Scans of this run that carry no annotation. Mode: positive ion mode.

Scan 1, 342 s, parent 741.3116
# medium (10–30 %)
328.1275	269.1275	437.1656	739.5128	285.1240	455.1804
# strong (30–70 %)
738.5031	395.1646
# very strong (> 70 %)
737.5048	741.3169

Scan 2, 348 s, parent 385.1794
# weak (≤ 10 %)
342.2253	115.0868	83.0865	260.1181	128.0642	303.1351	343.1082	369.3182	91.0541
# very strong (> 70 %)
385.1781

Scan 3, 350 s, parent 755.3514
# medium (10–30 %)
143.0946	188.1116	277.1483	752.3559	146.0951
# strong (30–70 %)
695.3268	635.3009	409.7476	743.4510
# very strong (> 70 %)
753.3615

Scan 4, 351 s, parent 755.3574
# medium (10–30 %)
385.1681	749.3294	197.1364	693.3445	635.3107	736.3735	144.1096	373.2398
# strong (30–70 %)
695.3344
# very strong (> 70 %)
753.3726

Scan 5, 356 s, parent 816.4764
# weak (≤ 10 %)
164.0126	804.4344	85.9665
# medium (10–30 %)
477.2782	313.2700	415.2368	813.4675	434.2295
# strong (30–70 %)
433.2344
# very strong (> 70 %)
476.2771

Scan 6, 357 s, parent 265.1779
# weak (≤ 10 %)
151.0902	98.9844
# very strong (> 70 %)
265.1768

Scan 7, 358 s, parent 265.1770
# weak (≤ 10 %)
98.9846	195.2483	116.0652	183.0279	148.0823	247.2265
# medium (10–30 %)
107.0695
# very strong (> 70 %)
265.1775

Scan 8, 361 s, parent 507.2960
# weak (≤ 10 %)
251.1276	139.1162	505.2960	505.3281	369.2502	375.6960	87.0433
# medium (10–30 %)
339.2906	385.2000
# very strong (> 70 %)
507.2947

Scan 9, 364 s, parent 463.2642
# weak (≤ 10 %)
415.1888	379.1724	227.0502	303.1458	207.1091	281.0575	419.2577
# medium (10–30 %)
227.2039
# strong (30–70 %)
433.1960
# very strong (> 70 %)
463.2647

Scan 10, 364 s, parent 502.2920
# medium (10–30 %)
433.1894	415.1795	451.1940	499.8145	261.9870	240.9856	499.3249
# strong (30–70 %)
459.2524	441.2447
# very strong (> 70 %)
502.2858

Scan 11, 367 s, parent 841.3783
# medium (10–30 %)
839.3958	781.3895	211.1498	481.2713	573.2484	839.4421	159.1162	781.3469	783.3768
# very strong (> 70 %)
841.3829

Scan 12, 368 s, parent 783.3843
# medium (10–30 %)
541.3046	780.1085	311.1929	723.3556	603.3234	721.3686	701.3884	483.2672
# very strong (> 70 %)
783.3771	781.4014

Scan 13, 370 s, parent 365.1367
# weak (≤ 10 %)
87.0438	243.1032	125.1641	83.0858	302.9003	245.1468	305.2059	307.1039	234.2213
# very strong (> 70 %)
365.1362

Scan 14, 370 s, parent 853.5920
# weak (≤ 10 %)
175.1355	850.6207	385.1703	115.0572	133.0897	621.4316	850.0170	183.0616	124.0828
# very strong (> 70 %)
853.5876

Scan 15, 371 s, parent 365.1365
# weak (≤ 10 %)
334.2535	363.2601	177.0213	356.2825	324.1306	363.2147	345.1137	233.0906
# medium (10–30 %)
185.0340
# very strong (> 70 %)
365.1348

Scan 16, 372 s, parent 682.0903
# medium (10–30 %)
165.0894	676.4174
# strong (30–70 %)
680.4313	89.0602	133.0856	291.2332	166.0908	177.1103	385.1808
# very strong (> 70 %)
682.0859

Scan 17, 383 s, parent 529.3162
# weak (≤ 10 %)
291.2318	155.1002	177.1145
# medium (10–30 %)
455.2533	133.0861	85.1001	527.3290	144.0792	526.8405
# very strong (> 70 %)
529.3184

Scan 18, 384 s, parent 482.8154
# strong (30–70 %)
165.0906	133.0833	127.1471	243.1635
# very strong (> 70 %)
85.1014	482.8141	121.0638	474.2954	481.2609	188.1051

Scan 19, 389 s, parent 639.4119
# weak (≤ 10 %)
637.3591	577.3325	519.2905	579.3104	177.1118	89.0592	287.1469	133.0880	166.0922
# very strong (> 70 %)
639.4067

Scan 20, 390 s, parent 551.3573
# weak (≤ 10 %)
433.2547	493.2841	471.2960	188.1042	89.0608	465.2413	309.1697	543.3909	472.3114
# very strong (> 70 %)
551.3560

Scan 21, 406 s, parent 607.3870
# medium (10–30 %)
133.0879	551.3256	596.3842	254.1435	355.2403	127.1521
# strong (30–70 %)
605.3775	604.9139	605.4214
# very strong (> 70 %)
607.3847

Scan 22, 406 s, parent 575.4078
# weak (≤ 10 %)
572.3640	95.0840	123.1157	406.2679	259.2446	221.0677
# medium (10–30 %)
89.0595	133.0834	572.0934
# very strong (> 70 %)
575.4136

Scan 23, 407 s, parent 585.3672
# medium (10–30 %)
583.3325	89.0588	574.3856	582.8506	199.1283	80.0581
# strong (30–70 %)
582.8966	582.3237	133.0849
# very strong (> 70 %)
585.3734

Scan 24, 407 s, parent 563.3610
# weak (≤ 10 %)
440.7632	110.0148
# medium (10–30 %)
133.0851	561.0945	561.3756	560.8851	166.0906	367.2556	560.8504
# very strong (> 70 %)
563.3592

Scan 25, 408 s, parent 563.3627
# weak (≤ 10 %)
105.0696	232.1282	552.3793
# medium (10–30 %)
560.8804	561.3770	89.0599	561.0872	133.0832	177.1108
# very strong (> 70 %)
563.3605

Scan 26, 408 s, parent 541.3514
# weak (≤ 10 %)
89.0617	149.1327	539.0622	393.2157	127.1457
# medium (10–30 %)
177.1107	133.0868	530.3580	221.1410
# very strong (> 70 %)
541.3494

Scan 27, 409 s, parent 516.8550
# strong (30–70 %)
508.3433	516.8577	133.0852	166.0892	377.2161	378.7565	221.1353	417.2330	343.1828
# very strong (> 70 %)
89.0593

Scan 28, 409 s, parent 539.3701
# strong (30–70 %)
144.0772	539.3712	530.8640	497.2757	166.0886	80.0554	345.2447	276.1636
# very strong (> 70 %)
89.0585	530.3611

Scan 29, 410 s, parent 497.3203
# weak (≤ 10 %)
435.2801	395.2240	188.1047	486.8333	177.1120	375.2487	133.0833
# medium (10–30 %)
89.0609
# strong (30–70 %)
495.2911
# very strong (> 70 %)
497.3218

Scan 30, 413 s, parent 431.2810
# weak (≤ 10 %)
177.1168	133.0886	98.9865	221.1568	161.0945	80.0546	199.8880	188.0999
# medium (10–30 %)
89.0586
# very strong (> 70 %)
431.2797

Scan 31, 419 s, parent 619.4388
# weak (≤ 10 %)
289.9442	290.9285
# medium (10–30 %)
540.0057	393.9696	558.0147	477.9916	245.9369	247.9323	475.9941
# very strong (> 70 %)
619.4392

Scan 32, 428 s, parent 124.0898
# very strong (> 70 %)
87.4447

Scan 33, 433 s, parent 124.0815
# very strong (> 70 %)
83.0632

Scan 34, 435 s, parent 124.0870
# weak (≤ 10 %)
107.0596
# very strong (> 70 %)
124.0877

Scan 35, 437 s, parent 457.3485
# weak (≤ 10 %)
455.3026	438.0724	351.7047	117.0899	121.1007	167.1077	455.4284	395.2595	187.1489
# very strong (> 70 %)
457.3515

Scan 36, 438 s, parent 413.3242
# weak (≤ 10 %)
411.1988	119.0819	309.9940	80.9246	131.9405	151.0777	411.4714	83.0854	233.2523
# very strong (> 70 %)
413.3222

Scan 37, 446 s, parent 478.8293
# medium (10–30 %)
117.0928	155.1004	177.1131
# strong (30–70 %)
99.1167	166.0918	284.2593	188.0790	270.1377	429.2764
# very strong (> 70 %)
283.2656

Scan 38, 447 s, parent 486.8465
# medium (10–30 %)
210.1186	479.3281	486.8496
# strong (30–70 %)
478.8371	373.2113	478.3342	166.0891	89.0609	144.0797
# very strong (> 70 %)
133.0861

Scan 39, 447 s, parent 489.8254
# weak (≤ 10 %)
283.2539	166.0962
# medium (10–30 %)
487.3424	133.0871	177.1072	89.0607	486.8450	283.1811	373.7259
# very strong (> 70 %)
489.8275

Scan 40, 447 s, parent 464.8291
# strong (30–70 %)
89.0578	98.9831	90.0615	351.6985	352.2026	146.0929	456.3116
# very strong (> 70 %)
232.1331	177.1118	351.2015

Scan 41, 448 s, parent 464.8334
# strong (30–70 %)
210.1235	89.0594	456.3318	464.8329	146.0603	351.2042	321.1802	144.0793
# very strong (> 70 %)
177.1142	457.3199

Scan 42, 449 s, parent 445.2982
# weak (≤ 10 %)
443.2907	340.2100	177.0968	109.1038	434.3045
# medium (10–30 %)
443.3253	89.0582	133.0869	155.0980
# very strong (> 70 %)
445.2979

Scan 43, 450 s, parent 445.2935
# weak (≤ 10 %)
428.3535	288.2801	427.3508	276.1836
# medium (10–30 %)
443.2677	133.0795	125.1290	239.1448	434.3059
# very strong (> 70 %)
445.2960

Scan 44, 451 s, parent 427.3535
# strong (30–70 %)
407.3675	123.1210	400.8246	177.0876	293.2868	117.0855	332.1163	133.1020	307.2745
# very strong (> 70 %)
165.0912

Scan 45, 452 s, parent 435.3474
# weak (≤ 10 %)
351.2103	113.1348	237.0550	433.3025	396.2851	95.0847	195.9997	263.2411	337.0575
# very strong (> 70 %)
98.9839

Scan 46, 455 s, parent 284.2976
# strong (30–70 %)
157.1252	212.1468	208.8775	240.0728	116.1058	153.1553	267.2543
# very strong (> 70 %)
282.1595	239.1649

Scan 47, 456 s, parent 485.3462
# weak (≤ 10 %)
81.0714	427.3384	129.1280	102.0706	314.2845	335.1844	242.2846	266.7570	209.1416
# very strong (> 70 %)
485.3431

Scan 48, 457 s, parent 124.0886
# weak (≤ 10 %)
124.1841	124.0405
# medium (10–30 %)
123.0925
# very strong (> 70 %)
124.0871

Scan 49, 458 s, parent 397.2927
# weak (≤ 10 %)
281.2946	83.0867	282.3033	299.2954	283.2899	204.0848	282.2837	352.2665
# medium (10–30 %)
167.1080
# very strong (> 70 %)
397.2929

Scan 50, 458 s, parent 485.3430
# weak (≤ 10 %)
314.2714	447.2809	264.2088	331.2659	403.7922	445.3364	450.2971	483.3643
# medium (10–30 %)
323.2158
# very strong (> 70 %)
485.3484

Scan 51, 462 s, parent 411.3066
# weak (≤ 10 %)
132.0982	214.2540	177.1089	246.8923	120.0788	360.2865	82.0225	393.2430
# very strong (> 70 %)
411.3096

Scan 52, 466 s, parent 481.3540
# weak (≤ 10 %)
479.2057	203.1330	223.0734	240.1702	361.2607	478.4223	87.0430	98.9883	119.0884
# very strong (> 70 %)
481.3495

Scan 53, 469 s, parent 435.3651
# weak (≤ 10 %)
180.9802	197.2233	421.2976	267.1772	174.9849	197.0049	147.0781	396.0280
# medium (10–30 %)
116.9940
# very strong (> 70 %)
98.9833

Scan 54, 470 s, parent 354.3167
# weak (≤ 10 %)
77.0063	147.0817	93.0369
# medium (10–30 %)
313.2925	131.0892	95.0154	349.3144
# strong (30–70 %)
332.3060
# very strong (> 70 %)
331.3017	354.3189

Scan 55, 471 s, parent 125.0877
# weak (≤ 10 %)
108.0691
# medium (10–30 %)
83.0586	84.0443
# very strong (> 70 %)
125.0867

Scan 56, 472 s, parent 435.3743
# weak (≤ 10 %)
433.2960	191.0933	156.9782	410.2790	161.1357	214.9888	169.1972
# medium (10–30 %)
267.1708	116.9949
# very strong (> 70 %)
98.9841

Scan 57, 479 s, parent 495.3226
# weak (≤ 10 %)
89.0583	98.9805	435.3519	232.1143	434.3607	193.1014	272.2016	215.0915
# medium (10–30 %)
311.2920
# very strong (> 70 %)
495.3238

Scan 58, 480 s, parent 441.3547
# weak (≤ 10 %)
87.0415	210.1223	89.0591	438.5040	367.2875	222.1908	395.2599	438.9406
# medium (10–30 %)
312.2968
# very strong (> 70 %)
441.3529

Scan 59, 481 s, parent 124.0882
# weak (≤ 10 %)
104.2253	83.0595
# very strong (> 70 %)
124.0873

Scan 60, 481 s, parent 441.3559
# weak (≤ 10 %)
324.3224	252.1531	345.2104	439.2378	145.0752	215.1341	399.1471
# medium (10–30 %)
311.2928	438.5070
# very strong (> 70 %)
441.3560

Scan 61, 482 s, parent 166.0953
# weak (≤ 10 %)
125.0786	83.0595	84.0445	138.0515
# strong (30–70 %)
124.0869
# very strong (> 70 %)
166.0948

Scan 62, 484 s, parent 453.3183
# weak (≤ 10 %)
116.9998	180.9267	98.9855	266.2815	451.4557	363.2689	436.2083	425.2970	451.3589
# very strong (> 70 %)
453.3162

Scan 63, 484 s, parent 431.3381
# weak (≤ 10 %)
165.0823
# medium (10–30 %)
312.3003	98.9869	120.0792	197.0208	228.9957	326.2881	372.8108
# strong (30–70 %)
166.0852
# very strong (> 70 %)
311.2940

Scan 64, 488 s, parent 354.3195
# weak (≤ 10 %)
77.0067	75.0249	79.0201	349.3081	121.0633
# medium (10–30 %)
332.3045	117.0741
# strong (30–70 %)
354.3188	313.2919
# very strong (> 70 %)
331.3037

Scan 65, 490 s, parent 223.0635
# medium (10–30 %)
208.0340	198.9803	209.0145	207.1340	165.0505	137.9660
# strong (30–70 %)
207.0297	191.0003	200.9724
# very strong (> 70 %)
223.0657

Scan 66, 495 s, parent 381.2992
# weak (≤ 10 %)
172.0959	253.1412	365.3183	285.7799	203.1486	340.8184	225.1213
# medium (10–30 %)
184.0754	81.0688
# very strong (> 70 %)
381.3031

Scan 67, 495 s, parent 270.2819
# weak (≤ 10 %)
90.0575	151.1130	199.0901	228.1037
# very strong (> 70 %)
270.2796

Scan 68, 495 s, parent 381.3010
# weak (≤ 10 %)
183.0754	98.9776	100.9928	127.0899	363.1574	243.1798	96.9562
# medium (10–30 %)
184.0728	197.0814
# very strong (> 70 %)
381.3044

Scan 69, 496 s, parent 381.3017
# weak (≤ 10 %)
315.1710	152.1545	184.8863	188.1029	171.0685	147.0797	184.0747	225.1146
# medium (10–30 %)
197.0833
# very strong (> 70 %)
381.3032

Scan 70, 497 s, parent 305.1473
# strong (30–70 %)
200.8555	212.2362
# very strong (> 70 %)
279.1651	216.9115	181.9279

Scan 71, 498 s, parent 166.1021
# weak (≤ 10 %)
149.1111	143.9678	84.0454	125.0921
# strong (30–70 %)
124.0875
# very strong (> 70 %)
166.0982

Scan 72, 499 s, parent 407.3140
# weak (≤ 10 %)
156.0690	198.0856	213.1290	196.1301	223.0990	405.1724	224.1043
# medium (10–30 %)
197.0918	170.0380
# very strong (> 70 %)
407.3191

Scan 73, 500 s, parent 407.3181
# weak (≤ 10 %)
255.2331	375.2345	359.1962	167.1471	197.0845	98.9793	265.1782	156.0674
# medium (10–30 %)
184.0752
# very strong (> 70 %)
407.3185

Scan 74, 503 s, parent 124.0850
# weak (≤ 10 %)
84.0448	119.0592	83.0591	121.0766
# very strong (> 70 %)
124.0869

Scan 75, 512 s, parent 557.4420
# weak (≤ 10 %)
151.0746	431.8734	108.0897	554.3785	124.0849	490.9244	141.1618	445.2427
# medium (10–30 %)
117.0891
# very strong (> 70 %)
557.4362

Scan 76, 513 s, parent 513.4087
# weak (≤ 10 %)
176.0450	137.1082	183.1242	283.1711	454.7382	233.1684	148.0533
# medium (10–30 %)
108.0844	117.0883
# very strong (> 70 %)
513.4142

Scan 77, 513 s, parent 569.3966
# weak (≤ 10 %)
87.0467	115.0778	237.0757
# medium (10–30 %)
566.5599	284.2961	282.2826	566.3979	105.0691	566.4357
# very strong (> 70 %)
569.4032

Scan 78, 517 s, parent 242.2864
# weak (≤ 10 %)
147.0643	219.8745
# medium (10–30 %)
85.1001
# very strong (> 70 %)
242.2856

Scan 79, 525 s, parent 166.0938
# weak (≤ 10 %)
148.0886	120.0837	150.0647	151.0808
# strong (30–70 %)
124.0877
# very strong (> 70 %)
166.0978

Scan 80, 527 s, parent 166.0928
# weak (≤ 10 %)
147.0910	137.0829	84.0373
# medium (10–30 %)
148.0873	149.0748
# very strong (> 70 %)
124.0867

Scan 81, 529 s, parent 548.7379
# weak (≤ 10 %)
95.0874	157.1265	89.0592	546.5049
# medium (10–30 %)
233.1796	545.3767	426.3133	545.8817
# strong (30–70 %)
117.0898
# very strong (> 70 %)
175.1336

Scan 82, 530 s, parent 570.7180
# medium (10–30 %)
117.0871	419.3152	568.3971	523.5005	89.0574	139.0011	404.9901	221.0798
# strong (30–70 %)
568.5673
# very strong (> 70 %)
570.7191

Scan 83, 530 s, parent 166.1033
# weak (≤ 10 %)
150.0641	126.0759	142.9677
# medium (10–30 %)
125.0872
# very strong (> 70 %)
124.0864

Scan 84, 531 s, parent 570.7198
# weak (≤ 10 %)
161.1193	568.7253	157.1236
# medium (10–30 %)
81.0315	117.0871	568.5487	186.1257	562.9412	383.3305
# very strong (> 70 %)
570.7173

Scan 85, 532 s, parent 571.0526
# medium (10–30 %)
202.9708	527.3649	134.0886	569.4006	251.1917	189.1512	186.1240	416.9838
# strong (30–70 %)
157.1222
# very strong (> 70 %)
571.0504

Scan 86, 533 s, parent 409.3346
# medium (10–30 %)
168.1406	138.0971	170.0634	133.1047	407.2056
# strong (30–70 %)
182.0748	211.1020	171.1493	168.0359
# very strong (> 70 %)
98.9834

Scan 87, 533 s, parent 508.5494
# weak (≤ 10 %)
256.2591	283.2654	283.1716	505.3247	284.2971	255.2518	270.3222	312.2899
# medium (10–30 %)
177.1178
# very strong (> 70 %)
508.5464

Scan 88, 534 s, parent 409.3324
# weak (≤ 10 %)
211.1072	145.1016	242.2835	128.1495	392.3203	228.1972	197.0851	249.2250
# medium (10–30 %)
184.0738
# very strong (> 70 %)
409.3334

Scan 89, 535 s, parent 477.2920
# medium (10–30 %)
421.2361	431.3543	239.1159	475.2786	207.2137	327.1234	475.3982	140.9552	365.1740
# very strong (> 70 %)
98.9847

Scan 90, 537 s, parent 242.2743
# medium (10–30 %)
81.0685
# strong (30–70 %)
123.1165	175.0629	231.1441
# very strong (> 70 %)
85.1001

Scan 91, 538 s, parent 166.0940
# weak (≤ 10 %)
98.0656	125.0697	84.0463	107.0570	150.0631	123.0888	123.9596	126.0674
# medium (10–30 %)
148.0848
# very strong (> 70 %)
124.0865

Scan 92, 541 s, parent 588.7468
# strong (30–70 %)
292.2201	420.1408	84.0446	108.0859	408.7661	538.0087	585.4047
# very strong (> 70 %)
586.0465	273.1880	117.0916

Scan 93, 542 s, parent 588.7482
# strong (30–70 %)
215.1472	229.1485	125.0846	149.0872
# very strong (> 70 %)
117.0903	310.3124	558.0236	302.2089	306.2084	115.0737

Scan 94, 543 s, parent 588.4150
# medium (10–30 %)
310.3113	98.9829	305.8721
# strong (30–70 %)
186.1224	81.0297	175.1322	248.1669	273.1908	558.0150
# very strong (> 70 %)
117.0888

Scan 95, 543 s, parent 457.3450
# weak (≤ 10 %)
340.7878	188.0421	197.0961	455.3363	117.0842	270.2314	412.1478
# medium (10–30 %)
187.0433	289.1563
# very strong (> 70 %)
457.3390

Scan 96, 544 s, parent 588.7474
# strong (30–70 %)
233.1774	186.1214	310.2720	81.0320	586.0615	310.3119	133.0894
# very strong (> 70 %)
175.1316	117.0890	302.2101

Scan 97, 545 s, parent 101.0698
# weak (≤ 10 %)
100.9870
# strong (30–70 %)
100.0767
# very strong (> 70 %)
101.0718

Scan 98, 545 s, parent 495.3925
# weak (≤ 10 %)
477.4268	100.9890	493.5475	453.3378	493.2252
# medium (10–30 %)
435.3637	457.3362	267.1733	284.8070
# very strong (> 70 %)
98.9845

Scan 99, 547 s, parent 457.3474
# weak (≤ 10 %)
187.0459	348.7684	455.3235	119.0839	172.0592	243.9445	163.1471	140.0653
# medium (10–30 %)
190.9031
# very strong (> 70 %)
457.3441

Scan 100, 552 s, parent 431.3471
# weak (≤ 10 %)
429.2829	429.2138	229.0924	429.3165	193.0878	140.0662	175.1166
# medium (10–30 %)
431.3476	167.0695
# very strong (> 70 %)
98.9842

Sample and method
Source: Homo sapiens
Instrument: maXis
Study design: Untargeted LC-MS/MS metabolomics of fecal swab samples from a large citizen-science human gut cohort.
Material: feces
Extract: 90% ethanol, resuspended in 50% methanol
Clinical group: unhealthy (not otherwise specified)
Project: AmericanGut3K dataset
MassIVE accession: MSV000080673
